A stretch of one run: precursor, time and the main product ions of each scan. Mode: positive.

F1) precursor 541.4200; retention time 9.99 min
mz 184.890 | i 8; mz 226.949 | i 15; mz 256.265 | i 14; mz 266.286 | i 11; mz 267.289 | i 7; mz 284.296 | i 29; mz 287.199 | i 69; mz 288.198 | i 10; mz 299.208 | i 8; mz 302.303 | i 9; mz 504.519 | i 12; mz 522.525 | i 60; mz 523.526 | i 16; mz 541.422 | i 100

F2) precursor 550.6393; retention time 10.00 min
mz 158.965 | i 23; mz 216.923 | i 37; mz 226.953 | i 51; mz 264.268 | i 44; mz 265.272 | i 29; mz 273.178 | i 61; mz 298.347 | i 100; mz 299.352 | i 45; mz 327.232 | i 56; mz 387.352 | i 26; mz 469.784 | i 23; mz 503.149 | i 21; mz 534.520 | i 28; mz 547.496 | i 26

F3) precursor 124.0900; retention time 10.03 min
mz 83.059 | i 1; mz 97.079 | i 1; mz 107.057 | i 1; mz 116.968 | i 1; mz 124.087 | i 100

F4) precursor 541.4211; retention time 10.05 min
mz 256.264 | i 19; mz 266.283 | i 11; mz 284.298 | i 35; mz 287.199 | i 28; mz 288.198 | i 20; mz 302.308 | i 8; mz 306.015 | i 8; mz 328.006 | i 7; mz 336.922 | i 8; mz 522.524 | i 58; mz 523.441 | i 8; mz 523.530 | i 11; mz 538.534 | i 8; mz 541.419 | i 100

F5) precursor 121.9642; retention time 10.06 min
mz 98.950 | i 6; mz 121.966 | i 100

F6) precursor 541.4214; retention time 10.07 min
mz 190.017 | i 6; mz 218.920 | i 5; mz 287.196 | i 41; mz 288.201 | i 8; mz 289.205 | i 6; mz 302.289 | i 5; mz 336.926 | i 6; mz 404.914 | i 5; mz 435.225 | i 5; mz 498.104 | i 5; mz 498.996 | i 5; mz 522.522 | i 12; mz 527.027 | i 6; mz 541.423 | i 100

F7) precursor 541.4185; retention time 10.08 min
mz 90.974 | i 6; mz 92.981 | i 4; mz 193.056 | i 4; mz 199.008 | i 4; mz 200.953 | i 10; mz 271.013 | i 4; mz 284.300 | i 4; mz 287.198 | i 47; mz 288.202 | i 15; mz 299.198 | i 8; mz 302.295 | i 5; mz 336.932 | i 13; mz 522.525 | i 11; mz 541.418 | i 100

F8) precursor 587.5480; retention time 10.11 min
mz 125.138 | i 7; mz 158.968 | i 9; mz 162.016 | i 9; mz 215.027 | i 7; mz 216.921 | i 20; mz 249.872 | i 8; mz 258.014 | i 8; mz 277.267 | i 7; mz 352.892 | i 12; mz 518.976 | i 8; mz 523.022 | i 9; mz 574.279 | i 12; mz 585.490 | i 12; mz 587.549 | i 100

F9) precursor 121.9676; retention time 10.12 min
mz 105.953 | i 5; mz 121.965 | i 100

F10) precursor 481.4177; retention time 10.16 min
mz 80.944 | i 6; mz 90.973 | i 8; mz 125.075 | i 13; mz 151.090 | i 7; mz 158.963 | i 15; mz 226.952 | i 28; mz 235.971 | i 6; mz 315.198 | i 7; mz 344.996 | i 7; mz 401.938 | i 7; mz 416.911 | i 7; mz 479.199 | i 12; mz 479.513 | i 7; mz 481.415 | i 100

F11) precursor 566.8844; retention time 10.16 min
mz 90.976 | i 27; mz 158.963 | i 20; mz 226.953 | i 100; mz 267.296 | i 12; mz 282.279 | i 16; mz 284.288 | i 13; mz 286.302 | i 11; mz 294.938 | i 21; mz 300.292 | i 13; mz 319.884 | i 10; mz 362.920 | i 27; mz 430.920 | i 30; mz 548.541 | i 43; mz 549.552 | i 28

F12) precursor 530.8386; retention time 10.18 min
mz 90.978 | i 20; mz 91.983 | i 4; mz 158.964 | i 40; mz 200.955 | i 4; mz 224.156 | i 5; mz 226.951 | i 100; mz 228.999 | i 6; mz 234.088 | i 5; mz 268.951 | i 4; mz 293.210 | i 5; mz 345.242 | i 4; mz 360.324 | i 5; mz 514.456 | i 11; mz 530.841 | i 4

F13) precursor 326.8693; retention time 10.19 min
mz 90.954 | i 6; mz 90.976 | i 100; mz 120.993 | i 6; mz 158.965 | i 65; mz 238.086 | i 4; mz 243.155 | i 5; mz 245.891 | i 4; mz 257.132 | i 8; mz 259.004 | i 4; mz 259.097 | i 4; mz 279.905 | i 8; mz 286.156 | i 4; mz 286.997 | i 4; mz 325.164 | i 4

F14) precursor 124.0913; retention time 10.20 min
mz 83.060 | i 100; mz 107.059 | i 44; mz 115.962 | i 62

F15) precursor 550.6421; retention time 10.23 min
mz 90.976 | i 26; mz 150.901 | i 21; mz 222.975 | i 17; mz 263.968 | i 19; mz 297.340 | i 20; mz 298.350 | i 100; mz 299.333 | i 23; mz 299.357 | i 47; mz 311.923 | i 17; mz 336.930 | i 20; mz 357.161 | i 20; mz 434.009 | i 19; mz 547.347 | i 18; mz 548.419 | i 19

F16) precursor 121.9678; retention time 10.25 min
mz 89.685 | i 8; mz 121.966 | i 100

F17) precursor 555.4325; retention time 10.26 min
mz 126.969 | i 4; mz 226.953 | i 12; mz 287.196 | i 40; mz 288.201 | i 16; mz 298.305 | i 5; mz 313.214 | i 8; mz 352.864 | i 6; mz 536.542 | i 8; mz 537.543 | i 8; mz 551.648 | i 5; mz 552.631 | i 19; mz 553.342 | i 7; mz 553.862 | i 6; mz 555.436 | i 100

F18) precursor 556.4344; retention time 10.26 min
mz 87.042 | i 6; mz 95.090 | i 6; mz 226.953 | i 10; mz 287.195 | i 100; mz 288.195 | i 15; mz 298.306 | i 10; mz 313.206 | i 10; mz 420.797 | i 7; mz 536.538 | i 16; mz 537.557 | i 7; mz 538.555 | i 6; mz 553.343 | i 12; mz 554.551 | i 22; mz 556.442 | i 47

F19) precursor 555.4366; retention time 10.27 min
mz 90.976 | i 6; mz 256.262 | i 4; mz 280.304 | i 8; mz 287.195 | i 59; mz 288.200 | i 10; mz 289.201 | i 4; mz 418.982 | i 4; mz 536.543 | i 24; mz 537.544 | i 8; mz 552.635 | i 23; mz 553.352 | i 10; mz 553.634 | i 4; mz 553.836 | i 5; mz 555.438 | i 100

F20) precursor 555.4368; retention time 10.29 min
mz 90.978 | i 4; mz 226.956 | i 4; mz 287.197 | i 63; mz 288.202 | i 7; mz 313.214 | i 3; mz 352.896 | i 4; mz 536.538 | i 9; mz 537.546 | i 6; mz 538.538 | i 3; mz 552.561 | i 3; mz 552.626 | i 5; mz 553.350 | i 9; mz 553.852 | i 5; mz 555.437 | i 100

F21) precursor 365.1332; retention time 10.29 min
mz 90.977 | i 100; mz 105.005 | i 7; mz 158.965 | i 41; mz 159.965 | i 8; mz 170.011 | i 8; mz 226.951 | i 64; mz 227.955 | i 10; mz 230.986 | i 7; mz 275.208 | i 8; mz 299.035 | i 7; mz 308.167 | i 10; mz 309.146 | i 9; mz 344.264 | i 10; mz 363.210 | i 7

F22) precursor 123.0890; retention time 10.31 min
mz 83.062 | i 10; mz 123.092 | i 100

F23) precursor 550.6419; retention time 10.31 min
mz 90.977 | i 31; mz 210.028 | i 24; mz 216.928 | i 30; mz 217.011 | i 22; mz 226.950 | i 27; mz 243.939 | i 32; mz 256.260 | i 27; mz 287.194 | i 35; mz 296.367 | i 22; mz 298.349 | i 100; mz 299.340 | i 32; mz 426.987 | i 22; mz 508.969 | i 24; mz 536.561 | i 23

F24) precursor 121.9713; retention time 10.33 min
mz 121.078 | i 11; mz 121.968 | i 100; mz 122.070 | i 16; mz 122.100 | i 32

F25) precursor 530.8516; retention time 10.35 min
mz 90.976 | i 37; mz 99.079 | i 5; mz 120.989 | i 7; mz 135.013 | i 11; mz 158.962 | i 29; mz 197.070 | i 5; mz 203.068 | i 5; mz 226.952 | i 100; mz 227.952 | i 11; mz 294.942 | i 13; mz 347.900 | i 6; mz 362.947 | i 6; mz 399.009 | i 6; mz 414.986 | i 5

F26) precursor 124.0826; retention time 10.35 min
mz 83.063 | i 100; mz 84.081 | i 31; mz 107.064 | i 28; mz 108.071 | i 26; mz 110.945 | i 36

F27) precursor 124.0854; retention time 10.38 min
mz 82.042 | i 2; mz 83.062 | i 1; mz 107.060 | i 2; mz 120.052 | i 1; mz 124.087 | i 100

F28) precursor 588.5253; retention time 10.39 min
mz 199.125 | i 64; mz 200.952 | i 89; mz 216.923 | i 100; mz 216.970 | i 64; mz 218.076 | i 62; mz 248.887 | i 60; mz 352.893 | i 82; mz 362.192 | i 64; mz 369.054 | i 73; mz 418.329 | i 69; mz 422.892 | i 64; mz 562.288 | i 69; mz 565.400 | i 89; mz 567.777 | i 67

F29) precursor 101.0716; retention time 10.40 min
mz 100.112 | i 5; mz 101.048 | i 11; mz 101.071 | i 100

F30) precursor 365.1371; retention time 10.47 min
mz 90.977 | i 91; mz 91.990 | i 5; mz 158.896 | i 4; mz 158.964 | i 100; mz 161.020 | i 6; mz 176.977 | i 5; mz 226.952 | i 96; mz 227.953 | i 14; mz 228.955 | i 5; mz 296.991 | i 7; mz 298.968 | i 6; mz 322.971 | i 7; mz 363.183 | i 4; mz 365.135 | i 64

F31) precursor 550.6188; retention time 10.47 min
mz 137.134 | i 12; mz 213.012 | i 22; mz 226.956 | i 20; mz 243.934 | i 21; mz 252.274 | i 18; mz 264.269 | i 24; mz 282.280 | i 24; mz 298.115 | i 12; mz 298.347 | i 100; mz 299.350 | i 21; mz 346.212 | i 13; mz 416.996 | i 14; mz 547.480 | i 15; mz 548.466 | i 12

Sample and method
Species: Homo sapiens
MS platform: impact
Preparation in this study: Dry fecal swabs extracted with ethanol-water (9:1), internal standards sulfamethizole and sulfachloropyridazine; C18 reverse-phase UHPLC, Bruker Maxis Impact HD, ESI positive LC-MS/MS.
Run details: method: C18 reverse phase, ESI positive, Maxis Impact HD; material: feces; time: day 18; clinical group: healthy; extract: ethanol-water (9:1)
Data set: Malawi Legume Study
